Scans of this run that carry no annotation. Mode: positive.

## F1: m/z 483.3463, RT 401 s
483.3457 100
481.3298 22
481.2636 5
151.0825 5
333.2474 4
308.2932 4
439.2743 3
262.9184 3
464.2852 3

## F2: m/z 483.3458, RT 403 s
483.3454 100
481.3284 14
480.2905 5

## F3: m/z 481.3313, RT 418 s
481.3313 100
184.0759 24
104.1117 19
240.1014 9
125.0056 8
181.0303 8
293.2752 6
224.0951 6
86.1024 5
317.2501 5
124.0767 5
109.1055 4
187.0400 4
105.1146 3
318.2572 3

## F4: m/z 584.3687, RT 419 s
584.3649 100
548.3555 31
548.8596 13
131.0740 11
549.3580 8
201.1008 4
117.0958 3
548.2869 3
230.1208 2
103.0808 2
223.1307 2
501.3274 2
491.2545 2
519.3285 2

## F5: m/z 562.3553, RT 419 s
562.3511 100
526.3408 33
526.8433 20
131.0739 13
527.3500 5
201.1001 5
353.2546 4
527.8383 3
259.1352 2
159.1131 2
526.7782 2
271.2115 2
497.3263 2
560.2698 2
389.2814 2

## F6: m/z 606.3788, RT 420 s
606.3793 100
570.3700 29
570.8694 19
131.0711 10
571.3781 9
142.9405 4
201.0988 3
539.2712 3
230.1211 3
603.4172 3
103.0795 2
603.3868 2
133.0918 2
175.1348 2
259.1378 2
189.1181 2

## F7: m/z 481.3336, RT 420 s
481.3291 100
184.0779 40
104.1101 25
317.2495 15
125.0042 12
240.1018 9
293.2803 9
149.1039 7
86.1018 7
187.0402 6
224.1032 6
181.0284 6
165.0937 6
479.3006 6
308.2983 5

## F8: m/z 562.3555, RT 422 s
562.3550 100
526.8410 19
526.3447 17
131.0725 8
527.3424 4
230.1195 3
259.1409 3
103.0810 3
403.2362 2
132.0775 2
433.2521 2
497.3162 2
559.3664 2
429.2999 2
152.0776 2
201.1036 2
355.2219 2

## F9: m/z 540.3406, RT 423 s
540.3405 100
504.3308 15
504.8358 6
505.3326 5
131.0744 3
117.0952 3
259.1413 2
233.1791 2
132.1080 2
538.4478 2
395.4850 1

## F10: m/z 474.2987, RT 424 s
474.3005 100
438.2873 37
438.7906 21
439.2907 8
131.0759 8
194.1079 8
230.1177 5
201.0971 4
152.0351 4
151.0841 4

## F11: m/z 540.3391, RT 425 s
540.3388 100
504.3296 9
504.8358 5
131.0750 3
117.0960 3
175.1371 2
504.7902 2
361.1890 2
511.3320 2
537.3353 1
419.2348 1
242.2865 1

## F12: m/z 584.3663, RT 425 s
584.3643 100
548.3557 9
131.0754 6
548.8589 5
555.3655 3
117.0961 3
157.1280 3
517.3308 3
133.0890 2
519.3259 2

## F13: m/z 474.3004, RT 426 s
474.2996 100
438.2885 38
438.7943 19
439.2922 7
230.1209 6
201.1001 4
371.2374 4
165.0916 4
201.0076 4
174.0952 4
149.0983 3
107.0894 3
145.0724 3
353.2000 3
131.0761 3

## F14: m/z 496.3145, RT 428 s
496.3148 100
460.3018 16
467.8127 6
117.0965 6
460.8008 6
447.2486 5
467.3120 5

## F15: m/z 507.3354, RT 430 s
505.3214 100
104.1124 19
487.3142 13
459.3191 11
504.3015 7
184.0754 5
103.0449 5
477.3251 5
460.3121 5
469.3041 5
474.3048 5
470.2961 5

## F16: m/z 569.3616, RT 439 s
569.3604 100
533.3521 5
533.8502 3
117.0964 2
175.1376 2
540.3555 2
540.8694 2
131.0747 2
165.0928 2
361.1889 2
534.3626 1
142.9413 1
535.2969 1
313.2032 1
567.3552 1
255.1582 1
541.3696 1
419.2309 1

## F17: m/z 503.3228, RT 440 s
503.3212 100
467.3116 39
467.8164 20
131.0742 7
468.3177 7
259.1383 6
447.2987 4
201.1034 3
439.2899 3
468.8147 3
443.3512 3

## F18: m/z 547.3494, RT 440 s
547.3469 100
511.8378 3
511.3369 2
103.0483 2
131.0724 2
317.1636 2
375.1979 2
117.0950 2
545.3688 2
433.2410 2
518.3375 1
233.1765 1
523.3282 1
512.3282 1
505.3142 1
519.3531 1
157.1298 1

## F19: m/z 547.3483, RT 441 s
547.3475 100
511.3425 5
511.8420 4
523.3315 3
518.3494 3
518.8448 3
505.3234 3
117.0938 2
103.0413 2
491.2849 1
201.1019 1
131.0731 1
175.1410 1
313.2022 1
433.2472 1

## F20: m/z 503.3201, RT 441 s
503.3214 100
467.3139 36
467.8125 30
468.3124 10
501.3501 9
131.0748 6
157.1075 4
501.3062 4
461.2720 4
475.3073 3
448.3144 3
371.2457 3
129.0749 3

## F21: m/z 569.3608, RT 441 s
569.3613 100
533.3541 4
533.8539 3
540.3583 2
419.2271 2
389.2540 2
361.1771 2
103.0440 2
142.9415 2
175.1407 2
540.8714 2
99.0867 2
131.0740 1
165.0974 1
107.0913 1
81.0748 1
117.0964 1

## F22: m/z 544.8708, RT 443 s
511.3394 100
117.0946 71
433.2368 67
505.3236 62
161.0817 59
518.8730 56
511.8398 55
543.3049 52
487.3214 51
491.2864 50
375.2012 49

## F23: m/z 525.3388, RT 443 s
525.3342 100
341.3062 13
184.0781 8
489.3295 7
142.9440 6
496.3328 3
496.8514 3
455.3395 3
131.0756 3
87.0489 2

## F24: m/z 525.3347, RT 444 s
525.3344 100
184.0761 7
341.3096 5
496.3363 5
104.1123 4
496.8382 3
142.9431 2
489.8256 2
125.0037 2
173.0288 2
203.0964 2
389.2195 2

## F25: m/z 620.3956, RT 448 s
620.3953 100
584.3885 18
584.8871 14
131.0744 10
321.2446 5
117.0952 4
175.1347 3
585.3824 3
322.2470 3
189.1185 2
601.3718 2
540.0089 2
558.0201 2

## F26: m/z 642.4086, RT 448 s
642.4067 100
606.3951 9
469.3634 8
131.0745 7
606.9011 5
117.0947 5
165.0935 4
470.3735 3
613.9078 3
607.9016 3
357.2312 3
132.0775 3
133.0911 3
607.3925 2
343.2189 2
606.3490 2
175.1341 2

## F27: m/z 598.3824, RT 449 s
598.3817 100
562.3710 12
562.8680 8
131.0743 5
117.0955 4
563.3739 3
103.0812 3
595.3564 2
233.1803 2
175.1374 2
569.3734 2

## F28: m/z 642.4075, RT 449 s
642.4078 100
469.3680 7
606.3980 6
606.8929 5
131.0728 4
175.1349 3
117.0971 3
165.0966 3
449.2339 2
333.1535 2
391.1954 2

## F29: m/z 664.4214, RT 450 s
664.4218 100
628.4207 6
629.4175 5
175.1360 4
628.3774 3
628.9018 3
377.1797 3
131.0729 3
327.2107 3
117.0968 3
629.3658 2

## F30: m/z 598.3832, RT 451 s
598.3823 100
117.0955 4
131.0758 3
562.3691 3
562.8665 3
175.1371 1
457.3306 1
535.3124 1
563.3772 1
389.2537 1
157.1058 1
233.1736 1

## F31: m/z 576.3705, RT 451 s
576.3702 100
540.3573 5
540.8674 4
117.0956 3
573.3643 3
87.0477 2
547.3715 2
131.0756 2
541.3717 1

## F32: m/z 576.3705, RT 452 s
576.3683 100
117.0958 4
540.3568 3
175.1364 3
540.8641 2
547.3748 2
317.1571 2
131.0745 1
547.8657 1
313.2058 1
99.0855 1
549.3210 1

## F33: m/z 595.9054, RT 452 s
569.3819 100
117.0929 87
569.8779 82
419.2308 66
477.2782 63
361.1838 53
175.1361 51
233.1788 42
562.8763 40
525.3379 40
562.3775 40
313.1991 38
429.2769 36
457.3275 35
131.0754 34
594.3656 34
205.1138 32
303.1461 32
115.0798 31
447.3005 31
420.2269 31
99.0838 30

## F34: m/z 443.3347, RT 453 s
443.3351 100
165.0953 10
109.1073 6
133.1073 5
215.1817 5
203.1816 4
149.1381 4
151.0800 3
221.1882 3
159.1185 3

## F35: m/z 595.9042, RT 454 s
569.8797 100
419.2289 84
117.0951 67
569.3776 67
131.0747 60
457.3264 52
233.1811 43
81.0366 42
175.1346 42
103.0434 41
361.1858 36
592.8914 36
593.3488 33
99.0851 31
562.3696 30
592.3865 30
331.2189 29
133.0890 28
345.1986 28

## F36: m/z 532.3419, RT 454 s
532.3427 100
496.3284 51
496.8358 22
497.3326 10
131.0739 7
529.3559 5
201.0989 4
259.1431 3

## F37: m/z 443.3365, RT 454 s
443.3362 100
203.1824 12
229.1999 10
161.1356 9
107.0888 7
149.1394 6
145.1061 5
165.0989 5
159.1194 5
95.0908 5
147.1201 5
109.1047 5
173.1355 5
201.1650 4
441.3640 4
135.1187 4
175.1502 4
189.1693 4
149.1002 4
191.1132 4
187.1519 4
123.1186 4

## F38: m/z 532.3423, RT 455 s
532.3431 100
496.3306 45
496.8289 26
131.0745 11
497.3444 7
142.9463 4
230.1220 4

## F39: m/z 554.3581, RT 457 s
554.3561 100
525.3530 4
117.0962 4
525.8486 3
518.3395 3
131.0762 2
526.3564 2
447.2663 2
175.1377 2

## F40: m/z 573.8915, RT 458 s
133.0885 100
89.0641 99
547.3727 65
549.3216 49
433.2433 41
175.1380 39
178.1193 36
161.0851 34
375.2078 34

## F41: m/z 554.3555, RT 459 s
554.3563 100
525.3554 6
117.0950 3
389.2119 3
87.0497 2
99.0859 2
525.8561 2
526.3517 2
331.1750 2

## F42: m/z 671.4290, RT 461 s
671.4291 100
635.4185 7
117.0955 5
175.1375 4
131.0754 3
389.2643 2
507.2863 2
669.4150 2

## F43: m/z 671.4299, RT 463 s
671.4290 100
175.1353 4
233.1794 4
131.0737 3
117.0970 3
449.2319 3
348.2890 3
635.4241 2
635.9164 2
389.2557 2
186.1284 2
158.0798 2
642.4191 2
642.9279 2
333.1554 2
99.0836 1
565.3270 1
623.3631 1
103.0444 1
157.1242 1

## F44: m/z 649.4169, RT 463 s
649.4166 100
117.0945 4
131.0753 2
175.1393 2
647.4423 2
613.3998 2
613.9096 2
620.8999 2
647.3925 2
646.4448 2
405.2158 2
347.1677 1
463.2512 1
157.1304 1
186.1298 1
313.2019 1
614.4105 1
621.4188 1

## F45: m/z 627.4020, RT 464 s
627.4033 100
117.0955 5
598.4016 3
175.1349 2
591.3900 2
131.0751 2
598.9099 2
233.1762 1
477.2718 1
186.1279 1
389.2546 1
157.1111 1
108.0918 1
255.1576 1
591.8943 1
371.2528 1
419.2221 1
535.3055 1
147.0701 1
263.1495 1

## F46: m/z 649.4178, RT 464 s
649.4155 100
175.1373 4
117.0965 3
647.4419 2
637.3777 2
613.4062 2
131.0742 2
620.9129 2
115.0787 2
620.4190 2
463.2488 2
157.1083 2
103.0436 2
613.9100 1
313.1983 1
331.2132 1
579.3352 1
638.3724 1
233.1791 1
191.0968 1
389.2533 1
647.4020 1

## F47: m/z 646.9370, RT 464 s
117.0943 100
620.4166 74
643.4308 61
131.0737 51
463.2628 50
579.3384 42
175.1384 41
389.2477 40
637.3729 38
613.4086 37
521.2935 34
447.2929 34
103.0406 33
613.9095 31
643.3824 30
371.2418 27
331.2085 26
115.0815 26
471.3778 25
163.0997 25

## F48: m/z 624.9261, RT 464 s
622.0308 100
117.0958 57
175.1378 42
623.0308 30
598.4000 27
477.2715 27
591.3881 26
598.9023 20
623.3745 19
131.0731 19
157.1271 18
535.3111 18
593.3552 17
108.0913 16
621.4161 15
540.0113 15
157.1092 14
313.2049 13
87.0502 13
205.1095 13
255.1594 13
103.0433 12

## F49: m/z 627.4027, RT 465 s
627.4023 100
117.0950 4
598.4059 3
419.2246 2
535.3107 2
477.2667 2
361.1882 2
591.3911 2
389.2498 1
175.1348 1
598.9078 1
233.1784 1
593.3474 1
103.0442 1
313.1976 1
87.0488 1
420.2361 1
157.1055 1
331.2100 1
591.8850 1
99.0835 1
115.0788 1

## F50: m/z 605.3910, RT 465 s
605.3893 100
165.0946 9
117.0940 4
569.3791 3
576.3843 2
175.1347 2
602.3858 2
233.1810 1
115.0819 1
375.1966 1
603.4203 1
549.3294 1
433.2330 1
166.1011 1
491.2762 1
103.0459 1
99.0849 1
331.2098 1
79.0711 1
602.0397 1

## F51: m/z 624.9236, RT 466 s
622.0316 100
117.0946 58
175.1369 46
99.0859 41
598.3985 41
593.3516 34
621.4202 32
591.4008 29
623.0314 28
103.0444 28
157.1263 26
535.3052 25
361.1843 25
419.2209 23
233.1800 21
313.2078 21
591.8947 20
540.0152 20
87.0480 19
598.8973 17
186.1308 16
623.3871 16

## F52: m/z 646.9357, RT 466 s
643.4290 100
117.0933 94
471.3804 80
620.4166 77
620.9195 75
175.1358 73
405.2051 70
472.3811 63
103.0450 60
165.0910 52
579.3365 48
157.1062 45
643.9247 41
644.4264 39
645.3885 37
249.1391 34
131.0744 32
406.2215 32

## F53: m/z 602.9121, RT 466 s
117.0943 100
165.0939 73
87.0511 63
576.8798 54
576.3988 52
313.2043 42
433.2469 42
491.2909 42
317.1606 41
601.3538 37
175.1324 35
599.4057 35
375.1985 34
103.0426 31
108.0915 29
233.1800 29
487.3318 28
157.1261 27
569.3754 27
115.0790 27
131.0724 26

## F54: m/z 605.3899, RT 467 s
605.3900 100
165.0951 7
576.3877 4
117.0943 3
491.2820 2
103.0444 2
175.1358 2
576.8894 1
313.1978 1
569.3721 1
431.3919 1
602.3937 1
371.2406 1
569.8745 1
375.2073 1
577.3849 1
389.2532 1
131.0744 1
161.0832 1
434.2476 1
549.3237 1
433.2426 1

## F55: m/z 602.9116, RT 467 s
576.3877 100
117.0961 85
175.1367 80
165.0950 58
87.0484 50
375.1982 50
103.0438 47
576.8837 39
233.1792 38
549.3226 38
255.1603 36
599.8936 34
569.3738 31
569.8814 29
433.2481 28
599.3963 27
115.0797 26
259.1127 26
99.0848 25
131.0758 24
157.1251 24
550.3231 24

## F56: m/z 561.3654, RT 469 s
561.3628 100
525.3547 37
525.8549 24
558.0266 14
558.3616 9
559.3887 9
558.6902 7
526.3562 6
131.0740 6

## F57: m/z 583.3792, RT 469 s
583.3777 100
117.0959 5
554.3705 4
389.2186 3
554.8730 3
87.0510 3

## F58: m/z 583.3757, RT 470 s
583.3769 100
554.3770 5
554.8776 5
117.0960 4
175.1368 3
563.3420 2
255.1599 2
81.0384 2
233.1783 2
505.2957 2

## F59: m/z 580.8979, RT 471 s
554.3738 100
117.0946 37
554.8743 28
579.3536 25
547.3672 23
175.1369 22
389.2524 21

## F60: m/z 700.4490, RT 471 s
700.4527 100
664.4327 14
131.0735 10
664.9338 7
665.4387 5
117.0944 5
306.2795 4

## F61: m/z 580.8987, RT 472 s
554.3778 100
131.0736 48
554.8746 45
117.0948 39
389.2176 34
117.0577 33
563.3383 32
505.2939 27
233.1802 27
175.0977 26
579.3480 25
389.2480 24
558.3490 24

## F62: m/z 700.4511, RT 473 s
700.4492 100
131.0743 7
117.0960 5
175.1362 4
664.9382 4
103.0454 3
671.4418 3
664.4314 2

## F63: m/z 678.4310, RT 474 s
678.4339 100
175.1365 8
642.4293 4
117.0949 4
131.0745 4
642.9159 3
331.2082 2
676.4383 2

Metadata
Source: Mus musculus
Instrument: impact
Time: day 3 post-infection
Treatment: Trypanosoma cruzi infection (CL+Luc)
Extract: 50% methanol
Material: feces
Latitude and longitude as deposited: 32.84 N, 117.26 W
Infection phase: post
Method: LC-MS C18 positive ESI, maXis Impact
Health: Chagas disease (infected)
